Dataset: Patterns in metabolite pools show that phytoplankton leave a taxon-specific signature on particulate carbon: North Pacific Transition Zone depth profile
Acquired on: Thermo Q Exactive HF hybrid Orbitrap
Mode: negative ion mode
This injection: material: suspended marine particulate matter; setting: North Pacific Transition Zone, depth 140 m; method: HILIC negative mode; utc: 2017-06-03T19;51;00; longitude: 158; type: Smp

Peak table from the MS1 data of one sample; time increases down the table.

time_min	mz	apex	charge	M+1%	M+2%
20.21	311.898	1.8e5	-	-	-
20.23	117.018	1.2e5	-	-	-
20.23	161.979	1.2e5	-	-	-
20.27	74.024	1.8e5	-	-	-
20.27	283.265	1.4e5	-	-	-
20.27	310.898	1.1e5	-	-	-
20.29	61.008	1.6e5	-	-	-
20.30	60.948	4.4e5	-	-	-
20.30	61.036	3.3e5	-	-	-
20.33	171.138	1.4e5	-	-	-
20.33	64.000	1.4e5	-	-	-
20.33	134.985	1.0e5	-	-	-
20.36	130.040	1.9e5	-	-	-
20.36	125.035	1.3e5	-	-	-
20.38	156.000	1.8e5	-	-	-
20.38	118.903	1.2e5	-	-	-
20.38	186.078	1.2e5	-	-	-
20.39	61.027	3.6e5	-	-	-
20.39	227.561	2.2e5	-	-	-
20.39	162.976	1.4e5	-	-	-
20.39	152.947	9.8e4	-	-	-
20.41	112.998	1.1e5	-	-	-
20.41	114.019	9.7e4	-	-	-
20.41	177.078	9.6e4	-	-	-
20.42	61.010	2.2e5	-	-	-
20.45	136.979	1.3e5	-	-	-
20.48	134.985	9.7e4	-	-	-
20.50	60.979	2.1e5	-	-	-
20.50	134.960	1.2e5	-	-	-
20.50	138.019	1.1e5	-	-	-
20.50	138.066	1.1e5	-	-	-
20.52	65.997	1.9e5	-	-	-
20.52	61.037	1.3e5	-	-	-
20.53	61.009	1.9e5	-	-	-
20.53	129.055	1.3e5	-	-	-
20.55	193.973	1.6e5	-	-	-
20.56	130.983	9.9e4	-	-	-
20.61	61.004	2.0e5	-	-	-
20.62	61.027	3.2e5	-	-	-
20.62	130.040	2.6e5	-	-	-
20.62	121.040	1.8e5	-	-	-
20.62	93.008	1.5e5	-	-	-
20.62	160.051	9.2e4	-	-	-
20.64	189.078	1.3e5	-	-	-
20.65	161.979	9.7e4	-	-	-
20.67	87.019	1.3e5	-	-	-
20.67	88.003	9.8e4	-	-	-
20.68	64.000	1.4e5	-	-	-
20.71	206.952	2.2e5	-	-	-
20.74	171.067	2.7e5	-	-	-
20.76	138.019	1.0e5	-	-	-
20.77	120.056	3.0e5	-	-	-
20.77	158.963	9.9e4	-	-	-
20.77	255.924	9.2e4	-	-	-
20.79	95.024	3.2e5	-	-	-
20.79	122.035	3.2e5	-	-	-
20.79	133.051	2.1e5	-	-	-
20.79	61.027	1.9e5	-	-	-
20.79	111.055	1.7e5	-	-	-
20.79	147.067	1.4e5	-	-	-
20.79	186.078	1.4e5	-	-	-
20.80	82.029	4.4e5	-	-	-
20.80	131.036	4.0e5	-	-	-
20.80	65.997	3.7e5	-	-	-
20.80	107.024	3.6e5	-	-	-
20.80	110.035	3.0e5	-	-	-
20.80	124.051	2.9e5	-	-	-
20.80	150.067	2.9e5	-	-	-
20.80	108.019	2.7e5	-	-	-
20.80	125.035	2.7e5	-	-	-
20.80	93.008	2.6e5	-	-	-
20.80	99.019	2.5e5	-	-	-
20.80	82.040	2.3e5	-	-	-
20.80	138.066	2.2e5	-	-	-
20.80	175.062	2.1e5	-	-	-
20.80	137.035	1.9e5	-	-	-
20.80	114.019	1.8e5	-	-	-
20.80	111.019	1.7e5	-	-	-
20.80	172.976	1.7e5	-	-	-
20.80	60.976	1.7e5	-	-	-
20.80	152.046	1.7e5	-	-	-
20.80	149.046	1.6e5	-	-	-
20.80	72.008	1.6e5	-	-	-
20.80	162.067	1.4e5	-	-	-
20.80	96.008	1.4e5	-	-	-
20.80	166.062	1.2e5	-	-	-
20.82	61.027	3.0e5	-	-	-
20.82	189.078	1.8e5	-	-	-
20.82	85.028	1.4e5	-	-	-
20.82	160.051	1.2e5	-	-	-
20.83	226.055	9.6e4	-	-	-
20.85	60.974	2.3e5	-	-	-
20.85	159.067	2.1e5	-	-	-
20.85	118.903	1.1e5	-	-	-
20.86	134.986	9.6e4	-	-	-
20.88	61.009	1.9e5	-	-	-
20.88	311.399	1.6e5	-	-	-
20.88	61.008	1.3e5	-	-	-
20.89	311.898	1.6e5	-	-	-
20.91	127.896	2.1e5	-	-	-
20.95	61.027	3.1e5	-	-	-
20.95	60.957	2.7e5	-	-	-
20.95	135.982	2.5e5	-	-	-
20.95	61.007	1.8e5	-	-	-
20.95	101.035	1.3e5	-	-	-
20.97	61.004	2.4e5	-	-	-
20.97	129.091	1.4e5	-	-	-
20.98	112.998	1.3e5	-	-	-
20.98	130.983	1.2e5	-	-	-
21.00	104.985	2.1e5	-	-	-
21.00	60.978	1.4e5	-	-	-
21.03	302.037	8.3e4	-	-	-
21.04	125.899	3.8e5	-	-	-
21.04	66.009	2.9e5	-	-	-
21.04	93.008	2.1e5	-	-	-
21.04	227.559	2.0e5	-	-	-
21.06	83.993	1.5e5	-	-	-
21.07	117.018	1.3e5	-	-	-
21.07	150.030	1.2e5	-	-	-
21.09	138.066	1.5e5	-	-	-
21.10	60.980	1.6e5	-	-	-
21.10	162.976	1.3e5	-	-	-
21.12	192.972	4.4e5	-	-	-
21.13	61.998	2.0e5	-	-	-
21.13	125.035	1.9e5	-	-	-
21.13	187.062	1.3e5	-	-	-
21.13	226.054	1.0e5	-	-	-
21.15	65.997	2.4e5	-	-	-
21.15	74.024	1.1e5	-	-	-
21.16	122.035	3.5e5	-	-	-
21.16	134.960	1.1e5	-	-	-
21.16	134.985	1.0e5	-	-	-
21.18	91.021	3.6e5	-	-	-
21.18	162.067	2.0e5	-	-	-
21.18	111.019	1.7e5	-	-	-
21.18	186.078	1.7e5	-	-	-
21.18	146.072	1.3e5	-	-	-
21.18	123.019	1.2e5	-	-	-
21.18	101.035	1.1e5	-	-	-
21.21	61.010	1.3e5	-	-	-
21.24	64.000	1.4e5	-	-	-
21.24	116.906	1.1e5	-	-	-
21.25	130.040	3.0e5	-	-	-
21.25	160.051	1.2e5	-	-	-
21.27	157.051	2.5e5	-	-	-
21.27	61.005	1.6e5	-	-	-
21.30	61.036	3.4e5	-	-	-
21.30	177.078	1.3e5	-	-	-
21.30	218.970	8.9e4	-	-	-
21.31	60.957	3.4e5	-	-	-
21.31	156.000	1.5e5	-	-	-
21.31	129.091	1.3e5	-	-	-
21.33	310.898	1.7e5	-	-	-
21.34	61.009	1.8e5	-	-	-
21.37	160.979	4.3e5	-	-	-
21.37	60.975	1.8e5	-	-	-
21.37	116.906	1.1e5	-	-	-
21.39	60.974	1.5e5	-	-	-
21.39	172.976	1.3e5	-	-	-
21.40	129.055	1.4e5	-	-	-
21.43	61.002	3.5e5	-	-	-
21.43	158.008	1.4e5	-	-	-
21.46	83.993	1.5e5	-	-	-
21.46	134.960	1.0e5	-	-	-
21.48	130.983	1.5e5	-	-	-
21.48	88.003	1.2e5	-	-	-
21.49	191.975	4.2e5	-	-	-
21.49	226.055	1.3e5	-	-	-
21.52	61.027	3.7e5	-	-	-
21.52	171.067	3.0e5	-	-	-
21.52	119.024	1.9e5	-	-	-
21.52	116.024	1.3e5	-	-	-
21.52	173.083	1.0e5	-	-	-
21.52	149.962	1.0e5	-	-	-
21.54	94.029	1.1e5	-	-	-
21.54	302.034	9.6e4	-	-	-
21.55	311.399	1.3e5	-	-	-
21.57	137.035	1.8e5	-	-	-
21.57	85.028	1.7e5	-	-	-
21.57	133.040	1.1e5	-	-	-
21.57	112.998	1.1e5	-	-	-
21.57	100.039	9.8e4	-	-	-
21.58	149.046	2.1e5	-	-	-
21.58	93.008	1.8e5	-	-	-
21.60	90.009	1.8e5	-	-	-
21.60	212.835	1.1e5	-	-	-
21.64	348.870	1.7e5	-	-	-
21.64	134.960	9.3e4	-	-	-
21.64	171.138	8.8e4	-	-	-
21.66	61.003	3.2e5	-	-	-
21.66	60.967	2.7e5	-	-	-
21.66	173.082	1.3e5	-	-	-
21.66	76.997	1.0e5	-	-	-
21.67	150.950	1.3e5	-	-	-
21.67	116.906	1.2e5	-	-	-
21.67	162.976	1.2e5	-	-	-
21.69	131.036	4.4e5	-	-	-
21.69	162.067	2.8e5	-	-	-
21.69	118.040	2.7e5	-	-	-
21.69	202.073	1.4e5	-	-	-
21.69	139.050	1.0e5	-	-	-
21.70	160.051	1.7e5	-	-	-
21.72	161.046	1.1e5	-	-	-
21.72	184.007	9.4e4	-	-	-
21.75	74.024	1.8e5	-	-	-
21.76	283.265	1.5e5	-	-	-
21.78	162.976	1.5e5	-	-	-
21.78	302.036	9.1e4	-	-	-
21.79	150.950	1.3e5	-	-	-
21.81	61.003	4.2e5	-	-	-
21.81	60.957	3.2e5	-	-	-
21.82	61.018	3.3e5	-	-	-
21.82	158.008	1.3e5	-	-	-
21.84	61.011	1.7e5	-	-	-
21.85	103.988	1.9e5	-	-	-
21.85	61.009	1.8e5	-	-	-
21.85	61.010	1.8e5	-	-	-
21.85	60.974	1.6e5	-	-	-
21.85	130.983	1.5e5	-	-	-
21.87	125.899	4.2e5	-	-	-
21.88	173.977	1.4e5	-	-	-
21.88	118.903	1.1e5	-	-	-
21.90	61.027	3.3e5	-	-	-
21.90	138.066	1.8e5	-	-	-
21.94	127.896	1.1e5	-	-	-
